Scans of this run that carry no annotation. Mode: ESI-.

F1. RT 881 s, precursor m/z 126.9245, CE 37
strong (>30%): 126.9053

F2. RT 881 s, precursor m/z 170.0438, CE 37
strong (>30%): 102.0563
medium (5-30%): 56.1430 53.0561
weak (<5%): 75.5716 100.5525

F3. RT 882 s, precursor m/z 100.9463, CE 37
strong (>30%): 100.9463
weak (<5%): 84.9514 70.9952

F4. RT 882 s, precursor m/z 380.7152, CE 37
strong (>30%): 126.9052
medium (5-30%): 380.7154

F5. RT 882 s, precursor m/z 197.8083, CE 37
strong (>30%): 78.9592 130.0879
medium (5-30%): 98.7745 63.7429 78.4789 193.0994 62.5936 68.3843 87.2828 59.8024

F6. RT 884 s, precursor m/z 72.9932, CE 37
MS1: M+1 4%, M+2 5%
strong (>30%): 72.9932 68.0429 57.9738 54.4465

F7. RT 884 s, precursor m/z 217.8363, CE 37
strong (>30%): 217.8366 126.9053
medium (5-30%): 71.0602
weak (<5%): 57.5650 83.7097 53.3732 65.4050

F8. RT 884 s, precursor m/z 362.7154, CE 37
strong (>30%): 362.7160 126.9051
weak (<5%): 232.0179 280.2435 153.1052

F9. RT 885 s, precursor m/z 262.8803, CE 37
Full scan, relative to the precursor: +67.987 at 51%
strong (>30%): 126.9054
medium (5-30%): 194.8936 51.2141 176.6414 189.5081 170.8129 88.6824 82.1319

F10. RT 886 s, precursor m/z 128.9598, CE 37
strong (>30%): 101.9016 96.1063 116.9021 52.0814 77.9441 107.9672 97.9394 72.0864 117.1151 82.0236

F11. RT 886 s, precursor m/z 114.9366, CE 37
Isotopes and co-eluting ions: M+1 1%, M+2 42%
strong (>30%): 114.9367
weak (<5%): 72.6467 79.5225 105.7378 59.9233 100.5958

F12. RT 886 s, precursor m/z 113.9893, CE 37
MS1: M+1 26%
strong (>30%): 51.4818 74.5017 64.0620 76.3727 102.9752 81.9950 85.6315 83.5435 73.5185

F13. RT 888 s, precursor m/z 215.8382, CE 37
strong (>30%): 215.8383 126.9054
weak (<5%): 72.1247

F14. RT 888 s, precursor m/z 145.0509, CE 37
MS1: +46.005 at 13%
strong (>30%): 87.4654 94.7644 112.5429 58.3486 55.9851

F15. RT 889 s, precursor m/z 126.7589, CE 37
strong (>30%): 126.9054

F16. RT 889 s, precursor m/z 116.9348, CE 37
strong (>30%): 116.9350
medium (5-30%): 73.0298
weak (<5%): 86.9511

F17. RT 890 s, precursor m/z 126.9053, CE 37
strong (>30%): 126.9052

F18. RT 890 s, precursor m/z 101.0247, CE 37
strong (>30%): 84.9514

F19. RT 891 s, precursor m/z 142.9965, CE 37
strong (>30%): 75.0089
medium (5-30%): 127.7969 77.7239 62.4228 83.2122 63.6703 71.3266

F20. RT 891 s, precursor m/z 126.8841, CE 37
strong (>30%): 126.9054
weak (<5%): 127.0517

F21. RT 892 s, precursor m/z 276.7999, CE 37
strong (>30%): 126.9053 276.8001

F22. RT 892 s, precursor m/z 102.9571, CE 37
strong (>30%): 59.0138

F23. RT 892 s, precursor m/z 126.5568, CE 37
strong (>30%): 126.9054
weak (<5%): 127.0516

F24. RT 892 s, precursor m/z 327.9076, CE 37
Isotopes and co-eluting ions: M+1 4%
strong (>30%): 126.9053

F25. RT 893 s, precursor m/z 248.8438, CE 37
strong (>30%): 98.9493
medium (5-30%): 248.8442 126.9053 112.9859

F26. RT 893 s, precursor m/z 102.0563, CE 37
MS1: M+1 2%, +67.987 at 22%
strong (>30%): 102.0563 73.0910 88.1878 73.4504 58.5954 67.2713 69.2736 67.6511 69.3808

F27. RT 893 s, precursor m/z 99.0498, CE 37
strong (>30%): 82.9544

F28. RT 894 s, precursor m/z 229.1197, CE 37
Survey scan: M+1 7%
strong (>30%): 229.1204 85.0297 87.9186 193.1292

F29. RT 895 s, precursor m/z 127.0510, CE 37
strong (>30%): 126.9054

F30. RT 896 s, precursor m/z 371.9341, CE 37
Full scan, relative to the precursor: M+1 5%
strong (>30%): 126.9054

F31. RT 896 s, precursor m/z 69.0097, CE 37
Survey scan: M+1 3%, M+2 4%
strong (>30%): 69.0095 62.4360 53.2348 59.0460

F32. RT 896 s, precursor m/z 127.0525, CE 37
strong (>30%): 126.9053
weak (<5%): 127.0498

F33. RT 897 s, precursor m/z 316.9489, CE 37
strong (>30%): 126.9052 112.9861
medium (5-30%): 260.0702

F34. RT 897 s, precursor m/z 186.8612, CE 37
strong (>30%): 126.9054 186.8610
medium (5-30%): 74.0250 67.0638 78.0415

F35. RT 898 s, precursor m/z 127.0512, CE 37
strong (>30%): 126.9054

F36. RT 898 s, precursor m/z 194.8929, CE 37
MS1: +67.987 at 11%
strong (>30%): 126.9054

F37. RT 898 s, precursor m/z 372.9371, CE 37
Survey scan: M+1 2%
strong (>30%): 126.9054

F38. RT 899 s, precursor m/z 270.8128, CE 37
strong (>30%): 126.9054

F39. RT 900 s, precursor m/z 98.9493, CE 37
strong (>30%): 98.9494
weak (<5%): 82.9545

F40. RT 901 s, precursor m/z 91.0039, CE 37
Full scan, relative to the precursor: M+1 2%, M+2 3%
strong (>30%): 71.0854
medium (5-30%): 71.8657 53.1762 52.7446 53.3067

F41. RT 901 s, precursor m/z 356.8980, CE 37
strong (>30%): 126.9054
medium (5-30%): 72.4265

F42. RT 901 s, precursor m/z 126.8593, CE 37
strong (>30%): 126.9053

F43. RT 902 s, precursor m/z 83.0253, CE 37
strong (>30%): 83.0253
medium (5-30%): 72.4246
weak (<5%): 56.1956 53.1443

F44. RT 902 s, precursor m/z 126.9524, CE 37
strong (>30%): 126.9052
weak (<5%): 127.0514

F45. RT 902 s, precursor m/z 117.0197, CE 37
strong (>30%): 73.0297
medium (5-30%): 117.0205

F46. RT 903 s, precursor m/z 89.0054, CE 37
strong (>30%): 80.4178 66.3629

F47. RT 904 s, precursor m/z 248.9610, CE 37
strong (>30%): 98.9492
medium (5-30%): 126.9052 112.9859

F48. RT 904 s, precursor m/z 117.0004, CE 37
strong (>30%): 73.0298
medium (5-30%): 52.6306 61.3621 58.7741

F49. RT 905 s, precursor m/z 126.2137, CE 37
strong (>30%): 96.4967 59.6054 67.5071 66.5831

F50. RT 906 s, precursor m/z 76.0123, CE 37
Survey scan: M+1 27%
strong (>30%): 76.0124 72.4107
medium (5-30%): 60.2752 64.7997 72.6635 72.6208 60.8210

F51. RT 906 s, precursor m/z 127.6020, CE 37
strong (>30%): 72.5351 81.2781 110.3544

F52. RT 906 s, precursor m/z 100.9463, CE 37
strong (>30%): 100.9464
weak (<5%): 84.9514

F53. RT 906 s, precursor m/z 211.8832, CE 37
strong (>30%): 126.9053
medium (5-30%): 211.8831
weak (<5%): 72.6200

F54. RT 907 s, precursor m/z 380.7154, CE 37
strong (>30%): 126.9054
medium (5-30%): 380.7153

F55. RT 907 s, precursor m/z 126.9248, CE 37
strong (>30%): 126.9054
weak (<5%): 127.0496

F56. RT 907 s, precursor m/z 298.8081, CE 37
strong (>30%): 126.9053 64.3921 257.4899 219.9132 165.4581 243.3344 75.2320

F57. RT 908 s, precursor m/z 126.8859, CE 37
strong (>30%): 126.9054

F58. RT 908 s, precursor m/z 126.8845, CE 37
strong (>30%): 126.9054
weak (<5%): 127.0500

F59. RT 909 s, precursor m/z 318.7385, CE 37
strong (>30%): 318.7383
medium (5-30%): 126.9057
weak (<5%): 160.3656 92.7494 291.9874 60.8796

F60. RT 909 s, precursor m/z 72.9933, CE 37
strong (>30%): 71.0622
medium (5-30%): 72.9932

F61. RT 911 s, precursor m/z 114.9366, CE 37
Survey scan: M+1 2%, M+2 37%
strong (>30%): 114.9365
weak (<5%): 71.9795 71.9830 59.9079

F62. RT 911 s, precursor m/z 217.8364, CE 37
strong (>30%): 217.8364 126.9053
medium (5-30%): 71.3984 71.3945
weak (<5%): 51.8269 181.2256 63.3476 52.6303

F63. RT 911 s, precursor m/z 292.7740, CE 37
strong (>30%): 126.9053 292.7737

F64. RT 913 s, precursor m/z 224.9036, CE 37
strong (>30%): 126.9054

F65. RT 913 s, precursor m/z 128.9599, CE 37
strong (>30%): 67.6192 119.6616 57.9542 50.1617 50.0561 64.1296 50.1449

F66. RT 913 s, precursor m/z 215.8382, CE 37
strong (>30%): 215.8385 126.9055

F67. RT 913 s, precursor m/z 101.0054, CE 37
strong (>30%): 84.9514
medium (5-30%): 101.0056

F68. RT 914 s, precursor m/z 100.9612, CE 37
strong (>30%): 84.9515

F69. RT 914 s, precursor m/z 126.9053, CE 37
strong (>30%): 126.9054

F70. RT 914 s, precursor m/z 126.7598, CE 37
strong (>30%): 126.9055
weak (<5%): 127.0484

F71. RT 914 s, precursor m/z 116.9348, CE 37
strong (>30%): 116.9350 73.0297
weak (<5%): 96.1076

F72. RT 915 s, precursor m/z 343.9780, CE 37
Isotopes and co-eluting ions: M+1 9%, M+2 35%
strong (>30%): 98.9493
medium (5-30%): 73.0329 111.2611
weak (<5%): 109.6674 163.3956 211.2691 76.8222

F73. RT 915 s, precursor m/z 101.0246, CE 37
strong (>30%): 84.9514

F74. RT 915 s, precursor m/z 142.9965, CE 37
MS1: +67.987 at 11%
strong (>30%): 75.0089
medium (5-30%): 115.4086 109.4802 67.8346 69.8863

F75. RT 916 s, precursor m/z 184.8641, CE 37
strong (>30%): 126.9054 184.8638

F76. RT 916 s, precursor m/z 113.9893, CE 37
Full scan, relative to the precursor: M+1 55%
strong (>30%): 76.3977 54.6295

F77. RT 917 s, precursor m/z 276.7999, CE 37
strong (>30%): 126.9053 276.8001

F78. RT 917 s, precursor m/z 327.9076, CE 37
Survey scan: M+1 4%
strong (>30%): 126.9053

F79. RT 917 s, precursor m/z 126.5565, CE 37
strong (>30%): 126.9052
weak (<5%): 127.0487

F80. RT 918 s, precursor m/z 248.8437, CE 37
strong (>30%): 98.9493
medium (5-30%): 248.8440 126.9054 112.9859

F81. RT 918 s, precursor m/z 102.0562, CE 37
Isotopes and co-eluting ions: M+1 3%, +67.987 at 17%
strong (>30%): 102.0563 53.7703

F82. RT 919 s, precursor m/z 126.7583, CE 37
strong (>30%): 126.9055

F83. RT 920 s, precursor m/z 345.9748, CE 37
strong (>30%): 100.9462
medium (5-30%): 334.6035 197.4970 72.9795 69.6575 203.1405 61.3548 75.7173 56.6096 56.8842

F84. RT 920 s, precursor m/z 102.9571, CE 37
strong (>30%): 59.0138

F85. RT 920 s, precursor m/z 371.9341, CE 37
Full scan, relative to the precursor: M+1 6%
strong (>30%): 126.9054

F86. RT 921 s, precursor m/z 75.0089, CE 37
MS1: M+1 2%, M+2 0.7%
strong (>30%): 75.0089
medium (5-30%): 72.9932

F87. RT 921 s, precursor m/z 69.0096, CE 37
strong (>30%): 69.0097 66.1936

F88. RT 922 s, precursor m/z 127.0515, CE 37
strong (>30%): 126.9054

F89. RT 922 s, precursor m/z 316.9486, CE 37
strong (>30%): 112.9860 126.9053
medium (5-30%): 205.1959 270.9374

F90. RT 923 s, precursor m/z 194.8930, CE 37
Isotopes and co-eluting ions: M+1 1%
strong (>30%): 126.9053

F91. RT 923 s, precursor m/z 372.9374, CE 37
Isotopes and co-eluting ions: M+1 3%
strong (>30%): 126.9054

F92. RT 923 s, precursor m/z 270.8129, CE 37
strong (>30%): 126.9054

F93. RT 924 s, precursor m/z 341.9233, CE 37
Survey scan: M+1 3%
strong (>30%): 126.9053

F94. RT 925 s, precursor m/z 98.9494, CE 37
strong (>30%): 98.9493
weak (<5%): 82.9544 71.0709

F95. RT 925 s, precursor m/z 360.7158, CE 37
strong (>30%): 360.7168 126.9055
medium (5-30%): 122.0730 179.1910

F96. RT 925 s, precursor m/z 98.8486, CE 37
strong (>30%): 82.9544
medium (5-30%): 98.8488

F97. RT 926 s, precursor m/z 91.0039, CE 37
strong (>30%): 72.4039 60.4536

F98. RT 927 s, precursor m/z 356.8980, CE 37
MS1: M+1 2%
strong (>30%): 126.9055
weak (<5%): 72.3536

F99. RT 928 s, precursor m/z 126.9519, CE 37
strong (>30%): 126.9053

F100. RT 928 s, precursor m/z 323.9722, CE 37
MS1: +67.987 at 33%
strong (>30%): 126.9053
medium (5-30%): 71.6992 251.9516

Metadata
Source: Mus musculus
Acquired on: Thermo Q Exactive Plus Orbitrap
Study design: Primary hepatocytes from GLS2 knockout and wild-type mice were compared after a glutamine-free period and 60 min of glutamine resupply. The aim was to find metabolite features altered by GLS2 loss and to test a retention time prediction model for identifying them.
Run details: material: primary hepatocytes; treatment: 5 mM glutamine resupply after glutamine-free medium; genotype: wild type; time: 60 min after glutamine; chromatography: Other; HILICpak VT50 2D column (150 mm x 2.0 mm, 5 µm particle size, Shodex, Japan)
Dataset: GLS2KO vs WT mouse hepatocytes
